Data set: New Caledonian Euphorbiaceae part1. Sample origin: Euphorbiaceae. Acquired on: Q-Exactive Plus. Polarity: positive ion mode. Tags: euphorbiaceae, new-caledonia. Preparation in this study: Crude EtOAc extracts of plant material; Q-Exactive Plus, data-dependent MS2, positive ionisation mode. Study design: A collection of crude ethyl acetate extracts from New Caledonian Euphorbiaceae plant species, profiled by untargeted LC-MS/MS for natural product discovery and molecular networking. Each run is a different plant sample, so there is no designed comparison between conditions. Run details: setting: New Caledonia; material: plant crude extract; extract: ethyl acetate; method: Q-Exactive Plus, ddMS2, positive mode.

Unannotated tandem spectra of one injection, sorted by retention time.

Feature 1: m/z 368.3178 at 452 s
m/z	Int.
308.296	10000
309.300	1671
62.061	1592
87.045	871
104.071	757
86.061	332
69.071	317
98.061	317

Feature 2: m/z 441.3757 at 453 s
m/z	Int.
95.087	10000
109.102	8394
121.102	7363
107.087	6450
81.071	5542
135.118	5015
69.071	4373
133.102	4268
123.118	4167
149.134	3835

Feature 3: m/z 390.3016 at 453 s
m/z	Int.
149.025	10000
308.297	4966
390.302	4658
95.087	3708
64.025	3320
81.071	3091
57.071	2878
81.035	2188
71.087	2162
67.056	2036

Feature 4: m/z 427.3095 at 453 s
m/z	Int.
165.092	10000
95.087	9268
81.071	8145
69.071	7520
109.102	6758
81.035	6270
83.087	5522
121.102	4668
135.118	4373
107.087	4050

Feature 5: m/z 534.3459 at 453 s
m/z	Int.
507.333	10000
534.343	4331
449.291	2139
508.336	1823
285.041	1403
95.087	1191
81.071	1124
107.087	896
121.102	793
93.071	787

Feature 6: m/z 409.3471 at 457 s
m/z	Int.
95.086	10000
189.164	9956
409.346	8599
81.070	8276
109.101	5518
107.086	5034
121.101	4797
83.086	4568
135.117	4263
133.101	4016

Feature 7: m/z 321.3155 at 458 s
m/z	Int.
69.071	10000
95.086	8872
83.086	8149
97.102	7495
81.070	7368
109.101	5215
57.071	4319
67.055	3987
55.055	3892
121.101	3855

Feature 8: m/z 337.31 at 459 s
m/z	Int.
95.086	10000
81.070	8413
69.070	7002
83.086	6943
109.101	5962
97.101	5186
67.055	4224
55.055	3440
57.071	3428
123.117	2517

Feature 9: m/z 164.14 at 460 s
m/z	Int.
164.143	10000
113.964	6899
131.974	2004
72.938	1896
90.948	790
107.086	241
137.096	208

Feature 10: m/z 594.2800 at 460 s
m/z	Int.
533.255	10000
534.258	6831
594.279	2177
461.231	1398
460.224	952
535.261	856
462.237	610
505.216	371
95.086	308

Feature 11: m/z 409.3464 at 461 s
m/z	Int.
95.086	10000
69.070	7036
109.101	6108
121.101	4980
149.132	4927
81.070	4773
107.086	4534
189.164	4336
175.148	3845
163.148	3750

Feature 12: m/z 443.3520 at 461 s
m/z	Int.
165.091	10000
57.071	3645
85.065	2362
205.122	2015
95.086	1735
81.070	1483
149.096	1289
109.101	1287
69.070	1223
177.091	1008

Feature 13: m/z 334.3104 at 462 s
m/z	Int.
72.081	10000
98.060	8086
334.310	2527
70.066	1394
55.055	1262
69.070	1139
154.123	1024
140.107	1017
95.086	888
81.070	826

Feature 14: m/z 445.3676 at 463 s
m/z	Int.
165.091	10000
69.070	3350
95.086	2922
191.107	2883
81.070	2588
57.071	2406
83.086	2386
109.101	2330
107.086	1660
71.086	1583

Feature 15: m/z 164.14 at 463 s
m/z	Int.
164.143	10000
113.964	8164
131.974	2388
72.938	2053
90.948	903

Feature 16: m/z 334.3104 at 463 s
m/z	Int.
72.081	10000
98.060	7485
334.310	1580
55.055	1433
70.066	1230
69.070	997
140.107	928
154.123	871
95.086	803
81.070	742

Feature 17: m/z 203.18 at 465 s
m/z	Int.
203.180	10000
147.117	7362
133.101	5964
119.086	4038
95.086	3768
105.070	3768
161.133	3444
109.102	2895
107.086	1981
121.101	1754

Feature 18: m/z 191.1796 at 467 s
m/z	Int.
191.180	10000
121.102	7417
95.086	6768
135.117	6372
107.086	3857
109.102	3691
69.071	2593
93.071	2192
149.133	2003
83.086	1504

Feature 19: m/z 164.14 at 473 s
m/z	Int.
164.143	10000
113.964	8765
131.974	2314
72.938	2256
90.948	828

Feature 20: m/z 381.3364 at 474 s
m/z	Int.
95.086	10000
81.070	9106
69.070	6270
83.086	5889
57.071	5869
67.055	5371
109.101	4783
97.102	4294
71.086	4167
121.101	4138

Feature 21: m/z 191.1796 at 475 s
m/z	Int.
191.180	10000
121.101	6963
95.086	6631
135.117	6265
107.086	4209
109.102	3770
69.071	2520
149.133	2068
93.070	1978
83.086	1263

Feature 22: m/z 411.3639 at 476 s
m/z	Int.
95.086	10000
81.071	9478
69.071	6270
109.102	5630
157.102	4504
107.086	4133
93.070	4094
105.070	4004
159.117	3940
133.102	3870

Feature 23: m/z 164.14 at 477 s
m/z	Int.
164.143	10000
113.964	7246
131.974	2084
72.938	1931
90.948	743

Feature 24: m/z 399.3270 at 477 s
m/z	Int.
95.086	10000
109.101	8536
81.070	8138
107.086	6881
93.070	6368
121.101	6002
135.117	4795
69.070	4681
133.101	4304
161.132	4293

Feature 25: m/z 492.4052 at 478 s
m/z	Int.
81.070	10000
95.086	8340
109.102	5962
69.071	5586
67.055	5327
93.070	5317
107.086	5317
121.101	3999
63.997	3977
135.117	3945

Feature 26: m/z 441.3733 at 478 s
m/z	Int.
95.086	10000
109.101	9639
135.117	7822
121.101	7720
81.070	7681
149.132	7188
69.070	6470
107.086	6235
147.117	5166
119.086	5054

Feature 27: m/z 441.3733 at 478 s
m/z	Int.
95.086	10000
109.101	8970
121.101	7339
81.070	7241
135.117	7188
149.132	6934
107.086	6587
69.070	5952
133.101	5195
147.117	4814

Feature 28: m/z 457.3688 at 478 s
m/z	Int.
81.070	10000
109.101	8612
95.086	7625
93.070	6403
107.086	6002
69.070	5942
121.101	4817
135.117	4374
119.086	3680
105.070	3194

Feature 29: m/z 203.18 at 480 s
m/z	Int.
203.179	10000
147.117	9641
105.070	7762
133.101	6076
95.086	5196
119.086	4892
109.101	4658
161.133	3983
81.070	3844
121.101	2178

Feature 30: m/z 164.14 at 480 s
m/z	Int.
164.144	10000
113.964	6250
72.938	1691
131.975	1609
90.948	634
107.086	188

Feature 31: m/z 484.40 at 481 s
m/z	Int.
466.391	10000
350.306	7925
368.317	4380
68.050	4104
71.086	2839
467.394	2551
392.316	2429
81.071	2188
210.149	2084
351.310	1996

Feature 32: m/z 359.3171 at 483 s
m/z	Int.
57.071	10000
71.086	8936
95.086	5806
85.102	5601
81.071	3931
109.102	2722
105.071	2410
83.086	2284
69.071	2200
97.102	2142

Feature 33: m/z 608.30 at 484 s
m/z	Int.
548.275	10000
547.271	9873
608.296	5630
461.232	2413
460.225	1453
549.277	1418
462.237	1345
165.091	542
447.216	491
474.239	442

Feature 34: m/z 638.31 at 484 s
m/z	Int.
559.272	10000
560.275	6714
473.234	2335
587.266	1975
283.263	1736
311.295	1566
588.269	1461
474.238	1371
485.235	1199
561.279	981

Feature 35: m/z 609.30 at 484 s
m/z	Int.
548.275	10000
549.278	3738
609.299	2231
462.237	1604
461.230	1396
547.273	710
474.239	503
460.222	498
463.241	388
576.270	368

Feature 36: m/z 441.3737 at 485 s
m/z	Int.
95.086	10000
109.102	8188
121.101	6860
81.070	6807
107.086	5161
135.117	4805
149.133	4087
147.117	3547
119.086	3237
161.133	3218

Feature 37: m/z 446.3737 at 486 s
m/z	Int.
165.091	10000
164.083	3755
428.365	2397
205.122	1414
69.070	1093
166.094	1006
83.086	673
429.369	662
81.070	474
57.071	469

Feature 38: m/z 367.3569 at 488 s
m/z	Int.
57.071	10000
69.070	7959
83.086	7026
71.086	6777
81.070	6113
95.086	5762
97.101	5112
135.117	3757
85.102	3694
109.101	3547

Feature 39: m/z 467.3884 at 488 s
m/z	Int.
95.086	10000
81.070	7915
137.132	7554
109.101	4790
123.117	3379
107.086	3333
121.101	2715
135.117	2539
69.070	2239
133.101	2238

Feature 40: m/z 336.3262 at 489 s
m/z	Int.
336.326	10000
72.081	7915
98.060	6431
140.107	909
154.123	801
55.055	744
168.138	551
70.066	452
182.154	446
83.086	427

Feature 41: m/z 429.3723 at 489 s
m/z	Int.
165.091	10000
166.094	1642
311.294	1544
205.122	1427
69.070	1418
83.086	1256
95.086	1172
57.070	1013
81.070	898
164.083	856

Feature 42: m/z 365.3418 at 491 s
m/z	Int.
95.086	10000
81.070	7915
69.071	7080
109.101	6313
83.086	5952
97.102	5215
67.055	3621
55.055	3025
57.071	2952
123.117	2174

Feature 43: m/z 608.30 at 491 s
m/z	Int.
547.271	10000
548.274	8901
608.295	2083
461.232	1852
549.277	1223
460.224	1202
462.237	1025
177.055	988
95.085	561
165.091	534

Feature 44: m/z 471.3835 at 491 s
m/z	Int.
121.101	10000
135.117	7544
109.101	7480
95.086	7373
107.086	6445
147.117	5693
133.101	5195
123.117	4514
119.086	4197
81.070	4180

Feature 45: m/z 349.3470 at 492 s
m/z	Int.
69.071	10000
83.086	8711
95.086	8003
97.102	7964
81.070	7451
109.101	5425
57.071	4756
55.055	4055
67.055	3848
121.101	3289

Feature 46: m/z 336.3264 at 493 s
m/z	Int.
336.326	10000
72.081	8794
98.061	8110
55.055	1136
140.107	1035
81.070	987
95.086	981
69.071	886
154.123	753
83.086	739

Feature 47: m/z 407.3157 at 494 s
m/z	Int.
179.107	10000
133.101	5024
161.096	4895
107.086	3999
135.117	2158
93.070	1866
121.065	1167
95.086	925
109.102	862
81.070	719

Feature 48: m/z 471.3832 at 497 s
m/z	Int.
121.101	10000
135.117	8477
95.086	8159
109.101	7998
147.117	6611
107.086	6011
133.101	5908
123.117	5239
119.086	4595
97.101	3840

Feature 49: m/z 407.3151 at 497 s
m/z	Int.
179.106	10000
133.101	5732
107.086	5576
161.096	4824
93.070	2717
95.086	2698
135.117	2654
109.101	2166
81.070	1710
121.065	1266

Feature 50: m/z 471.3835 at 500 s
m/z	Int.
191.179	10000
95.086	8267
121.101	7144
109.101	6333
135.117	6211
119.086	5356
107.086	5059
147.117	4856
133.101	4534
149.132	4409

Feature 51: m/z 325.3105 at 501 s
m/z	Int.
57.071	10000
71.086	9048
69.070	6235
83.086	5566
97.102	4729
85.102	4622
95.086	3679
81.070	3386
55.055	2983
135.117	2961

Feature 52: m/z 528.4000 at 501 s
m/z	Int.
528.396	10000
63.901	287
243.120	277
98.061	108
89.060	102
57.071	91
95.086	85

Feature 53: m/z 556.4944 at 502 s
m/z	Int.
60.045	10000
248.237	3682
266.248	2839
95.086	1964
81.070	1917
69.070	1530
284.258	1487
121.101	1285
67.055	1262
83.086	1246

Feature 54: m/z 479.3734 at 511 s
m/z	Int.
57.071	10000
137.060	8774
71.086	7695
85.102	6182
69.071	6113
95.086	5361
81.071	5166
83.086	5073
311.295	4871
97.102	4014

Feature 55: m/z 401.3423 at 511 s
m/z	Int.
135.117	10000
81.070	5068
275.273	4187
283.263	3545
71.086	3408
121.101	3379
95.086	3367
163.148	3088
57.071	3074
85.102	2612

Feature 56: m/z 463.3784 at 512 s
m/z	Int.
139.075	10000
57.071	5132
127.076	4387
71.086	3899
85.102	2683
69.071	2678
83.086	2236
81.070	2216
95.086	2000
97.102	1788

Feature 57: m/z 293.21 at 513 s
m/z	Int.
151.112	10000
95.050	5884
81.070	3425
95.086	2761
293.211	2505
163.112	2262
71.086	2067
67.055	1934
107.086	1902
149.096	1779

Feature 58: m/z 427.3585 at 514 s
m/z	Int.
83.086	10000
69.071	4277
55.055	2426
81.070	2117
57.071	1470
97.102	1384
427.353	1225
95.086	1132
71.086	1013
165.091	965

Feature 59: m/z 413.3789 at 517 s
m/z	Int.
159.117	10000
95.086	6956
81.070	5935
161.133	5757
109.101	5306
69.070	4996
173.133	4768
107.086	4562
147.117	4012
133.101	3985

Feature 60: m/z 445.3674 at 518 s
m/z	Int.
137.059	10000
57.071	8071
69.070	8057
71.086	5859
165.091	5776
151.075	5381
83.086	5200
97.101	4758
95.086	4385
81.070	3909

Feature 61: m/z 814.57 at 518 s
m/z	Int.
535.269	10000
536.273	5176
534.262	2490
507.277	892
461.232	783
537.275	607
447.217	475
462.234	457
508.278	419

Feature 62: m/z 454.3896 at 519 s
m/z	Int.
436.379	10000
196.133	7544
406.368	6548
155.107	4807
95.086	3054
154.123	3000
437.384	2476
418.367	2256
264.268	1919
109.101	1479

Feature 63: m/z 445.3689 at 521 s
m/z	Int.
139.076	10000
69.071	8125
83.086	6177
57.071	6167
95.086	5327
81.071	5151
97.102	5054
165.091	4988
71.086	4595
107.086	3247

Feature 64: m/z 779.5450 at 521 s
m/z	Int.
318.181	10000
147.042	9409
779.545	4077
319.184	1190
761.534	1069
134.034	798
259.168	666
148.045	341
203.106	337
762.537	306

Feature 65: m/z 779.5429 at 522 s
m/z	Int.
147.042	10000
318.180	9922
319.183	2788
779.542	2739
148.045	952
134.034	825
259.167	817
761.531	808
762.536	744
81.070	372

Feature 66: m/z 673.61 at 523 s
m/z	Int.
81.070	10000
110.097	6167
95.086	5005
69.070	4280
93.070	3765
107.086	3428
121.101	2896
109.101	2651
119.086	2019
105.070	1974

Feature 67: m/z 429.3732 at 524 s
m/z	Int.
165.091	10000
81.070	5195
95.086	5020
57.071	4092
429.373	3831
71.086	3608
69.071	3562
109.101	2688
175.112	2568
411.364	2432

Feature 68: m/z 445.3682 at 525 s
m/z	Int.
69.070	10000
165.091	9648
83.086	9492
139.075	9385
57.071	8745
81.070	7173
71.086	6543
95.086	6050
97.101	5645
137.060	4675

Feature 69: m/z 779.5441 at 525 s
m/z	Int.
318.180	10000
147.041	9243
779.542	4028
319.184	1131
761.531	945
134.034	803
259.166	643
81.070	412
148.045	400
95.086	341

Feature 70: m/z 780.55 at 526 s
m/z	Int.
147.042	10000
318.180	9824
780.547	4387
319.184	3010
761.532	1704
762.536	1327
148.045	965
134.034	775
455.240	758
259.167	687

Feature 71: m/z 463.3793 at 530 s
m/z	Int.
177.091	10000
95.086	6172
69.071	6011
137.060	5752
57.071	5728
81.071	4563
83.086	4363
179.071	4346
97.102	4253
139.076	4192

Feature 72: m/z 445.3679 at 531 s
m/z	Int.
177.091	10000
139.075	8154
69.070	7695
83.086	6533
57.071	6216
165.091	4468
97.102	4392
71.086	4229
95.086	4094
81.070	3804

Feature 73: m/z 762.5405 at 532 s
m/z	Int.
165.091	10000
203.107	1412
164.083	1125
205.122	945
236.149	660
426.349	598
81.070	578
151.075	567
225.127	566
177.091	563

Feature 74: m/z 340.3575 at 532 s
m/z	Int.
340.357	10000
88.076	1655
102.092	1014
57.071	857
74.061	475
69.071	453
95.086	430
71.086	419
81.070	341
83.086	309

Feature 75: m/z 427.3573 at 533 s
m/z	Int.
165.091	10000
69.070	7866
57.071	7563
95.086	6245
71.086	5850
81.070	5728
109.101	5142
83.086	5107
203.107	3965
85.102	3835

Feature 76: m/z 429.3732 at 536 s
m/z	Int.
165.091	10000
57.071	2120
71.086	1493
177.091	1379
163.112	1333
191.107	1296
205.122	1244
149.096	1165
166.094	926
85.102	876

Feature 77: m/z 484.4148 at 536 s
m/z	Int.
110.097	10000
81.070	9531
69.070	8174
95.086	6377
107.086	5381
93.070	5229
121.101	3918
119.086	3499
109.101	3428
67.055	2949

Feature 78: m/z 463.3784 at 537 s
m/z	Int.
177.091	10000
69.070	4490
57.071	4236
137.059	3831
139.075	3743
83.086	3628
445.369	3181
71.086	3169
179.070	3032
97.102	3000

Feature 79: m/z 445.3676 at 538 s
m/z	Int.
139.075	10000
69.071	9272
83.086	7720
177.091	6602
57.071	6582
165.091	6489
95.086	5190
81.070	5088
71.086	4561
97.102	4312

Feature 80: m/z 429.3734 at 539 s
m/z	Int.
165.091	10000
57.071	1832
191.107	1692
71.086	1533
177.091	1277
205.122	1086
149.096	1058
163.112	1043
85.102	811
166.094	749

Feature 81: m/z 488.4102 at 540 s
m/z	Int.
165.091	10000
177.091	1487
57.071	1438
71.086	1365
149.096	875
166.094	874
63.969	723
85.102	685
191.107	638
205.122	574

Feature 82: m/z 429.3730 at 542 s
m/z	Int.
165.091	10000
57.071	1825
191.107	1543
71.086	1412
177.091	1333
149.096	1295
163.112	1292
205.122	1124
85.102	713
166.094	641

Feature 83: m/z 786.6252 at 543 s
m/z	Int.
165.091	10000
137.060	2056
277.180	1082
203.107	1079
166.094	720
231.175	574
249.185	479
199.112	425
217.123	424
189.091	414

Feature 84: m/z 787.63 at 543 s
m/z	Int.
165.091	10000
137.060	2207
166.094	1523
277.180	1000
203.107	991
199.112	602
217.122	549
95.086	498
231.175	492
189.091	458

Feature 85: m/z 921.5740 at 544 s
m/z	Int.
565.246	10000
593.241	5576
625.266	4155
583.254	3367
537.251	2791
549.252	2786
566.249	2295
105.034	2096
519.240	1915
643.279	1875

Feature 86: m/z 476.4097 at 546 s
m/z	Int.
167.070	10000
151.076	2629
57.071	2303
71.086	2217
141.054	2000
81.071	1981
193.086	1687
95.086	1638
207.102	1580
69.070	1539

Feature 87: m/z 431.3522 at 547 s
m/z	Int.
167.070	10000
151.075	3425
57.071	2932
71.086	2629
165.091	1678
165.055	1589
85.102	1382
207.102	1372
193.086	1359
69.071	1005

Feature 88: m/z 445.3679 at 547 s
m/z	Int.
69.071	10000
139.076	7959
83.086	7842
165.091	7827
57.071	7148
95.086	5146
71.086	4692
81.071	4446
64.022	4236
97.102	4160

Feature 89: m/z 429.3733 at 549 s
m/z	Int.
165.091	10000
57.071	2034
163.112	1674
71.086	1560
205.122	1498
177.091	1409
191.107	1362
149.096	1174
85.102	881
166.094	842

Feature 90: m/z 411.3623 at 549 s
m/z	Int.
411.362	10000
81.070	6943
95.086	2207
107.086	1420
69.070	1209
109.101	1194
157.101	1171
107.049	1013
71.086	1002
57.070	969

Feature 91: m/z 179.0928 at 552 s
m/z	Int.
137.082	10000
95.061	2522
56.014	2135
97.040	1299
179.093	1172
136.087	624
110.072	502
120.056	492
68.050	487
138.103	397

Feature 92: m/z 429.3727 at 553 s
m/z	Int.
165.091	10000
57.071	1792
163.112	1495
191.107	1426
71.086	1418
177.091	1296
205.122	1283
149.096	1056
85.102	873
166.094	745

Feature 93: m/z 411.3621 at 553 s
m/z	Int.
411.362	10000
81.070	6421
95.086	1332
157.101	1255
107.050	1033
71.086	921
109.101	750
69.071	745
93.070	652
135.117	597

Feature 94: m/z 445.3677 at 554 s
m/z	Int.
69.070	10000
165.091	9604
139.075	8940
57.071	7783
83.086	7075
81.070	6831
95.086	6113
71.086	5703
97.102	5386
203.106	4766

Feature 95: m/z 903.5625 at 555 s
m/z	Int.
538.256	10000
537.250	8599
503.244	6470
565.244	6250
521.255	3657
547.233	2117
566.247	1910
539.261	1803
493.262	1681
504.248	1444

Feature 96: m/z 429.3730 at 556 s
m/z	Int.
165.091	10000
57.071	1975
163.112	1689
177.091	1344
71.086	1312
205.122	1259
191.106	1240
149.096	1080
85.102	841
95.086	804

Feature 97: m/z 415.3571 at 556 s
m/z	Int.
151.075	10000
191.107	2205
177.091	2075
57.071	1423
149.096	1334
71.086	1083
150.068	906
205.123	707
95.086	677
163.075	607

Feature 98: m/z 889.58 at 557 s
m/z	Int.
532.243	10000
560.238	5820
531.240	5586
516.248	3635
592.263	3286
504.248	3091
533.246	3059
559.234	2861
550.253	2756
486.239	2323

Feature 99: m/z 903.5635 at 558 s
m/z	Int.
538.257	10000
537.250	7891
503.244	6646
565.245	6611
521.255	3879
547.234	2007
504.247	1947
539.260	1898
566.248	1847
493.261	1497

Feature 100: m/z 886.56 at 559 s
m/z	Int.
531.240	10000
559.234	5229
503.245	3447
591.260	3416
515.245	3210
549.250	2418
485.234	2087
609.271	1279
521.260	1138
475.210	969
